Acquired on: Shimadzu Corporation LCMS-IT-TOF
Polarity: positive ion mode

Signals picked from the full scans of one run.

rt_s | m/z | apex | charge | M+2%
388 | 129.053 | 1.1e5 | - | -
388 | 102.487 | 2.3e4 | - | -
390 | 132.535 | 9.8e4 | - | -
390 | 61.186 | 3.3e4 | - | -
391 | 131.533 | 2.0e5 | - | -
392 | 162.055 | 1.5e5 | - | -
393 | 162.051 | 1.1e5 | - | -
393 | 120.041 | 4.4e4 | - | -
393 | 136.075 | 4.4e4 | - | -
395 | 82.977 | 1.6e5 | - | -
395 | 116.069 | 1.3e5 | - | -
395 | 100.067 | 3.6e4 | - | -
395 | 86.089 | 2.6e4 | - | -
395 | 95.404 | 2.3e4 | - | -
396 | 105.410 | 6.9e4 | - | -
398 | 115.040 | 1.0e5 | - | -
399 | 62.040 | 7.0e4 | - | -
400 | 144.073 | 9.3e4 | - | -
400 | 70.506 | 3.0e4 | - | -
401 | 99.007 | 1.8e5 | - | -
401 | 61.186 | 2.3e4 | - | -
402 | 102.487 | 2.3e4 | - | -
403 | 89.502 | 1.1e5 | - | -
403 | 135.099 | 2.6e4 | - | -
404 | 121.476 | 2.0e5 | - | -
404 | 149.021 | 4.6e4 | - | -
404 | 128.064 | 2.8e4 | - | -
405 | 146.077 | 2.1e5 | - | -
405 | 120.076 | 1.7e5 | - | -
405 | 161.555 | 7.1e4 | - | -
405 | 157.080 | 6.9e4 | - | -
405 | 149.022 | 4.3e4 | - | -
406 | 141.044 | 1.4e5 | - | -
406 | 70.510 | 3.4e4 | - | -
408 | 121.532 | 1.0e5 | - | -
408 | 102.435 | 9.0e4 | - | -
408 | 121.968 | 2.9e4 | - | -
409 | 121.199 | 2.0e5 | - | -
409 | 74.058 | 7.9e4 | - | -
411 | 132.098 | 7.1e4 | - | -
412 | 113.047 | 1.9e5 | - | -
412 | 83.533 | 2.3e4 | - | -
413 | 141.551 | 5.9e4 | - | -
414 | 154.991 | 4.6e4 | - | -
414 | 92.534 | 3.6e4 | - | -
414 | 121.662 | 2.3e4 | - | -
414 | 61.186 | 2.0e4 | - | -
415 | 129.054 | 8.9e4 | - | -
415 | 118.520 | 4.6e4 | - | -
417 | 144.079 | 2.0e5 | - | -
417 | 91.046 | 1.7e5 | - | -
417 | 192.055 | 7.6e4 | - | -
418 | 182.984 | 7.1e4 | - | -
419 | 102.295 | 1.7e5 | - | -
419 | 121.535 | 1.5e5 | - | -
419 | 131.531 | 1.3e5 | - | -
419 | 143.039 | 5.1e4 | - | -
420 | 144.075 | 1.3e5 | - | -
420 | 102.440 | 6.4e4 | - | -
420 | 116.103 | 4.6e4 | - | -
421 | 110.517 | 1.1e5 | - | -
421 | 102.435 | 9.2e4 | - | -
422 | 121.197 | 1.5e5 | - | -
422 | 164.039 | 1.5e5 | - | -
422 | 129.058 | 5.7e4 | - | -
422 | 83.396 | 4.7e4 | - | -
423 | 116.067 | 1.8e5 | - | -
424 | 104.048 | 2.2e5 | - | -
424 | 175.084 | 2.0e5 | - | -
424 | 95.043 | 1.7e5 | - | -
424 | 83.428 | 2.0e4 | - | -
425 | 171.056 | 2.3e4 | - | -
426 | 132.101 | 1.4e5 | - | -
426 | 119.024 | 5.2e4 | - | -
427 | 120.078 | 1.8e5 | - | -
427 | 131.071 | 1.2e5 | - | -
427 | 146.081 | 1.1e5 | - | -
427 | 102.534 | 5.9e4 | - | -
427 | 100.072 | 3.3e4 | - | -
428 | 163.128 | 5.6e4 | - | -
428 | 121.662 | 2.3e4 | - | -
429 | 115.049 | 1.6e5 | - | -
429 | 129.027 | 5.4e4 | - | -
429 | 94.542 | 2.8e4 | - | -
430 | 104.056 | 1.8e5 | - | -
430 | 113.051 | 1.4e5 | - | -
430 | 110.519 | 1.3e5 | - | -
430 | 121.482 | 9.0e4 | - | -
430 | 121.464 | 5.1e4 | - | -
430 | 61.186 | 2.3e4 | - | -
430 | 111.771 | 2.3e4 | - | -
432 | 131.534 | 2.0e5 | - | -
432 | 153.065 | 1.9e5 | - | -
432 | 154.990 | 1.2e5 | - | -
432 | 144.077 | 1.1e5 | - | -
432 | 139.019 | 7.9e4 | - | -
432 | 137.990 | 4.0e4 | - | -
433 | 160.094 | 1.9e5 | - | -
434 | 126.090 | 2.2e5 | - | -
434 | 172.338 | 1.9e5 | - | -
436 | 162.044 | 6.9e4 | - | -
437 | 113.047 | 1.6e5 | - | -
437 | 146.078 | 1.3e5 | - | -
437 | 155.107 | 7.6e4 | - | -
437 | 158.081 | 6.4e4 | - | -
437 | 117.059 | 5.1e4 | - | -
437 | 92.534 | 3.3e4 | - | -
438 | 62.039 | 3.3e4 | - | -
441 | 138.056 | 1.4e5 | - | -
442 | 194.338 | 2.2e5 | - | -
443 | 106.059 | 1.5e5 | - | -
443 | 109.099 | 5.5e4 | - | -
444 | 116.069 | 1.6e5 | - | -
444 | 176.067 | 6.1e4 | - | -
445 | 128.070 | 1.0e5 | - | -
446 | 158.087 | 3.8e4 | - | -
448 | 129.058 | 4.4e4 | - | -
450 | 182.984 | 1.4e5 | - | -
450 | 144.072 | 6.8e4 | - | -
450 | 149.020 | 3.8e4 | - | -
450 | 171.147 | 3.0e4 | - | -
450 | 169.970 | 2.0e4 | - | -
451 | 73.528 | 8.9e4 | - | -
451 | 121.530 | 4.8e4 | - | -
452 | 143.038 | 7.6e4 | - | -
452 | 109.517 | 4.1e4 | - | -
452 | 109.019 | 3.8e4 | - | -
453 | 110.517 | 1.7e5 | - | -
453 | 95.043 | 1.2e5 | - | -
453 | 90.499 | 2.6e4 | - | -
454 | 141.551 | 5.8e4 | - | -
456 | 120.022 | 1.1e5 | - | -
456 | 102.435 | 9.7e4 | - | -
456 | 102.530 | 5.8e4 | - | -
457 | 99.006 | 2.2e5 | - | -
457 | 131.531 | 2.0e5 | - | -
457 | 121.482 | 7.1e4 | - | -
457 | 118.520 | 5.3e4 | - | -
458 | 94.043 | 2.2e5 | - | -
458 | 132.536 | 6.1e4 | - | -
458 | 154.992 | 5.9e4 | - | -
458 | 61.182 | 2.5e4 | - | -
459 | 159.090 | 1.7e5 | - | -
459 | 129.047 | 1.7e5 | - | -
459 | 149.027 | 9.2e4 | - | -
459 | 116.103 | 4.3e4 | - | -
459 | 83.512 | 3.0e4 | - | -
460 | 141.557 | 3.0e4 | - | -
461 | 64.013 | 3.0e4 | - | -
462 | 117.057 | 1.9e5 | - | -
462 | 91.050 | 1.0e5 | - | -
463 | 194.078 | 2.0e5 | - | -
463 | 116.065 | 1.3e5 | - | -
463 | 121.194 | 9.0e4 | - | -
463 | 83.392 | 8.2e4 | - | -
463 | 170.045 | 6.6e4 | - | -
464 | 155.105 | 1.7e5 | - | -
464 | 190.051 | 9.6e4 | - | -
464 | 94.542 | 4.9e4 | - | -
465 | 110.212 | 2.3e4 | - | -
466 | 102.487 | 3.6e4 | - | -
466 | 170.090 | 3.3e4 | - | -
467 | 139.017 | 1.3e5 | - | -
467 | 146.081 | 1.1e5 | - | -
467 | 141.552 | 8.1e4 | - | -
468 | 147.042 | 1.9e5 | - | -
468 | 145.045 | 1.1e5 | - | -
468 | 137.055 | 8.9e4 | - | -
468 | 124.046 | 3.5e4 | - | -
468 | 61.304 | 3.0e4 | - | -
468 | 61.186 | 2.3e4 | - | -
470 | 132.098 | 2.0e5 | - | -
470 | 182.071 | 3.3e4 | - | -
471 | 154.052 | 7.6e4 | - | -
472 | 102.176 | 1.1e5 | - | -
473 | 163.130 | 5.1e4 | - | -
474 | 132.538 | 1.3e5 | - | -
474 | 148.053 | 7.9e4 | - | -
474 | 110.520 | 6.6e4 | - | -
475 | 89.504 | 1.7e5 | - | -
475 | 137.990 | 5.3e4 | - | -
475 | 120.073 | 4.0e4 | - | -
476 | 165.090 | 6.1e4 | - | -
476 | 167.013 | 3.0e4 | - | -
477 | 161.081 | 8.7e4 | - | -
477 | 128.069 | 6.4e4 | - | -
477 | 121.530 | 5.1e4 | - | -
477 | 143.039 | 3.8e4 | - | -
478 | 129.054 | 1.1e5 | - | -
478 | 149.021 | 6.1e4 | - | -
478 | 121.662 | 2.3e4 | - | -
479 | 156.056 | 2.0e5 | - | -
479 | 115.044 | 1.6e5 | - | -
479 | 164.044 | 5.4e4 | - | -
480 | 97.060 | 2.1e5 | - | -
480 | 133.103 | 2.6e4 | - | -
481 | 104.063 | 1.0e5 | - | -
481 | 121.483 | 5.4e4 | - | -
482 | 168.564 | 1.6e5 | - | -
482 | 100.071 | 2.6e4 | - | -
